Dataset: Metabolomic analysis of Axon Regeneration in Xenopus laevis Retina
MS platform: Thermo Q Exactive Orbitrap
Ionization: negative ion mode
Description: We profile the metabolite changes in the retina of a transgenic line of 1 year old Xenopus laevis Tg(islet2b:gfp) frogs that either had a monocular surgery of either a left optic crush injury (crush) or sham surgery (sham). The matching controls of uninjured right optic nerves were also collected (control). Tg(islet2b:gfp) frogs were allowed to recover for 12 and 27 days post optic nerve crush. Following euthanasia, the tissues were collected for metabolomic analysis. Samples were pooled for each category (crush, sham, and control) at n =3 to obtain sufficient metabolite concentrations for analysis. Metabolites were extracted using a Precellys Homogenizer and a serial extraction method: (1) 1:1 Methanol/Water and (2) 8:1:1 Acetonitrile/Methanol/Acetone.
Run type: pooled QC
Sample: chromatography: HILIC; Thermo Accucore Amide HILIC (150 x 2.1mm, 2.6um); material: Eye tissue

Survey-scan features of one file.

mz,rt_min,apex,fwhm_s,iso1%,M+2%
259.0498,2.29,2.0e3,11,-,-
82.9706,2.32,9.0e4,19,-,-
172.0829,2.32,6.9e4,15,-,-
90.9929,2.32,2.5e4,16,-,-
213.7837,2.32,8.9e3,9,-,-
228.0510,2.32,7.5e3,18,-,-
387.0778,2.32,6.6e3,36,-,-
191.0726,2.32,6.6e3,11,-,-
218.0984,2.32,5.9e3,11,-,-
174.9813,2.32,3.0e3,20,-,-
167.8360,2.36,1.4e4,13,-,-
169.8327,2.36,1.1e4,11,-,-
161.0711,2.36,4.0e3,16,-,-
211.7856,2.36,3.9e3,11,-,-
172.0541,2.36,3.9e3,23,-,-
149.0097,2.36,3.5e3,16,-,-
169.9910,2.36,3.4e3,11,-,-
198.1030,2.36,3.2e3,8,-,-
215.7810,2.36,2.8e3,13,-,-
144.9224,2.40,9.7e3,22,-,-
115.9195,2.40,4.5e3,16,-,-
381.0567,2.40,3.5e3,14,-,-
223.0019,2.43,5.3e3,57,-,-
838.5308,2.43,2.5e3,16,-,-
199.8229,2.46,7.1e4,19,-,-
105.0181,2.46,5.9e4,12,-,-
68.9944,2.46,5.3e4,18,-,-
246.1245,2.46,5.1e4,12,-,-
89.0232,2.46,4.4e4,15,-,-
84.0078,2.46,4.2e4,12,-,-
172.0266,2.46,1.7e4,21,-,-
172.0993,2.46,9.3e3,21,-,-
156.8726,2.46,8.5e3,12,-,-
110.9988,2.46,8.4e3,26,-,-
788.5237,2.46,6.5e3,21,-,-
233.1121,2.46,5.8e3,34,-,-
224.9977,2.46,5.2e3,36,-,-
145.9486,2.46,4.6e3,17,-,-
423.2224,2.46,3.3e3,17,-,-
189.9308,2.51,1.1e5,17,-,-
146.9376,2.51,1.1e5,15,-,-
244.8066,2.51,9.9e4,13,-,-
246.8048,2.51,8.8e4,11,-,-
182.8097,2.51,8.8e4,12,-,-
235.9258,2.51,8.4e4,15,-,-
180.8988,2.51,8.2e4,17,-,-
271.7435,2.51,7.8e4,8,-,-
170.8700,2.51,7.2e4,15,-,-
156.0558,2.51,6.6e4,21,11,-
191.8544,2.51,6.6e4,13,-,-
125.8979,2.51,6.5e4,15,-,-
142.8956,2.51,6.5e4,11,-,-
216.8766,2.51,6.0e4,11,-,-
121.9119,2.51,5.0e4,10,-,-
206.7888,2.51,4.8e4,15,-,-
233.8080,2.51,4.5e4,11,-,-
204.7909,2.51,4.4e4,13,-,-
165.9021,2.51,4.4e4,13,-,-
172.8670,2.51,4.3e4,15,-,-
185.8650,2.51,4.2e4,13,-,-
164.0039,2.51,4.0e4,17,-,-
231.8102,2.51,3.9e4,17,-,-
118.0134,2.51,3.9e4,21,-,-
208.7860,2.51,3.5e4,13,-,-
127.8962,2.51,3.4e4,11,-,-
188.9324,2.51,3.2e4,13,-,-
144.8938,2.51,2.9e4,13,-,-
145.0496,2.51,2.8e4,47,-,-
197.8892,2.51,2.8e4,11,-,-
182.8959,2.51,2.6e4,17,-,-
248.9603,2.51,2.5e4,13,-,-
155.9695,2.51,2.4e4,17,-,-
145.9407,2.51,2.4e4,13,-,-
98.9055,2.51,2.4e4,13,-,-
141.8670,2.51,2.1e4,11,-,-
172.1469,2.51,2.1e4,15,-,-
146.9649,2.51,2.0e4,15,-,-
207.9180,2.51,2.0e4,16,-,-
152.9245,2.51,1.9e4,13,-,-
172.0653,2.51,1.9e4,17,-,-
144.8926,2.51,1.9e4,13,-,-
148.9056,2.51,1.8e4,15,-,-
290.7544,2.51,1.7e4,8,-,-
108.9344,2.51,1.5e4,17,-,-
258.9158,2.51,1.5e4,8,-,-
167.9002,2.51,1.5e4,15,-,-
305.9631,2.51,1.5e4,13,-,-
229.7906,2.51,1.4e4,11,-,-
307.9608,2.51,1.3e4,10,-,-
194.9236,2.51,1.2e4,11,-,-
188.8434,2.51,1.2e4,9,-,-
156.8765,2.51,1.1e4,19,-,-
210.8835,2.51,9.5e3,15,-,-
110.9326,2.51,9.1e3,10,-,-
316.9479,2.51,8.8e3,25,-,-
172.1198,2.51,8.6e3,14,-,-
238.8579,2.51,8.5e3,13,-,-
186.8454,2.51,8.2e3,10,-,-
100.9026,2.51,7.9e3,14,-,-
210.7831,2.51,6.4e3,10,-,-
172.0543,2.51,6.3e3,9,-,-
169.8733,2.51,6.3e3,23,-,-
433.2357,2.51,6.1e3,25,-,-
181.8991,2.51,5.8e3,17,-,-
215.1316,2.51,5.3e3,31,-,-
265.1387,2.51,4.8e3,16,-,-
201.1158,2.51,4.7e3,32,-,-
438.2431,2.51,4.4e3,11,-,-
595.3254,2.51,4.3e3,21,-,-
242.9895,2.51,4.2e3,23,-,-
144.0557,2.51,4.1e3,31,-,-
146.9073,2.55,3.7e4,15,-,-
222.8294,2.55,2.5e4,19,-,-
179.9020,2.55,1.6e4,17,-,-
167.8507,2.55,1.6e4,17,-,-
204.9434,2.55,9.0e3,17,-,-
339.2328,2.55,8.9e3,19,-,-
132.8638,2.55,7.4e3,17,-,-
124.9539,2.55,7.3e3,23,-,-
144.9422,2.55,5.5e3,10,-,-
191.0362,2.55,4.4e3,23,-,-
252.1085,2.55,3.1e3,28,-,-
224.8264,2.60,2.6e4,17,-,-
172.0639,2.60,2.5e4,15,-,-
172.1108,2.60,2.2e4,23,-,-
273.8271,2.60,1.1e4,19,-,-
275.8240,2.60,1.1e4,15,-,-
226.8235,2.60,8.6e3,13,-,-
172.0618,2.60,8.4e3,23,-,-
172.1278,2.60,6.0e3,35,-,-
196.9462,2.60,4.2e3,37,-,-
323.0135,2.64,4.0e3,97,-,-
172.0699,2.68,6.9e3,27,-,-
91.0719,2.68,5.5e3,23,-,-
187.1000,2.68,3.9e3,35,-,-
181.8367,2.71,4.3e3,41,-,-
156.0557,2.75,5.4e4,14,-,-
218.1027,2.75,1.5e4,8,-,-
112.9865,2.81,1.9e4,25,-,-
102.9555,2.81,1.3e4,8,-,-
119.9458,2.81,1.2e4,10,-,-
192.9891,2.81,8.8e3,8,-,-
126.9039,2.81,6.3e3,35,-,-
130.9558,2.81,4.8e3,25,-,-
140.9117,2.85,9.9e3,8,-,-
188.8967,2.92,9.5e4,12,-,-
159.8443,2.92,3.8e4,9,-,-
136.0271,2.96,8.4e4,18,-,-
173.0040,2.96,6.8e4,16,-,-
190.8938,2.96,6.0e4,12,-,-
161.8413,2.96,5.5e4,18,-,-
226.9960,2.96,4.3e4,12,-,-
180.8773,2.96,4.1e4,10,-,-
298.0963,2.96,3.9e4,25,-,-
190.0536,2.96,3.6e4,10,-,-
327.0237,2.96,3.6e4,9,-,-
146.0448,2.96,3.2e4,7,-,-
164.8989,2.96,2.8e4,9,-,-
254.0798,2.96,2.7e4,7,-,-
231.0706,3.00,9.8e4,10,-,-
325.1841,3.00,8.6e4,30,-,-
159.8681,3.00,7.5e4,10,-,-
220.8137,3.00,6.4e4,40,-,-
162.9018,3.00,5.4e4,23,-,-
284.0807,3.00,4.1e4,8,-,-
218.0995,3.00,3.3e4,14,-,-
321.1025,3.00,2.9e4,10,-,-
256.8218,3.00,2.5e4,10,-,-
311.1686,3.04,1.0e5,25,-,-
287.1513,3.04,8.7e4,48,-,-
241.7576,3.04,7.8e4,23,-,-
218.8166,3.04,7.3e4,40,-,-
381.1600,3.04,7.3e4,20,-,-
166.8323,3.04,4.2e4,20,-,-
432.0960,3.04,3.5e4,20,-,-
368.0838,3.04,3.3e4,18,-,-
153.9912,3.04,3.1e4,18,-,-
250.1114,3.04,2.9e4,38,-,-
328.1278,3.08,9.2e4,18,-,-
87.7155,3.08,6.6e4,28,-,-
387.0257,3.08,3.9e4,23,-,-
374.3274,3.08,3.8e4,64,-,-
89.3514,3.08,3.8e4,23,-,-
172.0250,3.08,3.8e4,23,-,-
89.4944,3.08,3.5e4,20,-,-
297.1529,3.08,3.3e4,13,-,-
336.0777,3.13,1.1e5,20,-,-
293.1757,3.13,9.5e4,25,-,-
108.9343,3.13,9.2e4,20,-,-
139.0008,3.13,9.1e4,30,-,-
71.0124,3.13,8.9e4,13,-,-
218.0875,3.13,7.5e4,25,-,-
191.8543,3.13,7.0e4,13,-,-
314.1122,3.13,7.0e4,23,-,-
144.8934,3.13,6.9e4,13,-,-
164.0038,3.13,6.8e4,18,-,-
265.1478,3.13,6.5e4,52,-,-
836.5230,3.13,6.1e4,20,-,-
137.0444,3.13,6.0e4,23,-,-
300.0965,3.13,5.7e4,23,-,-
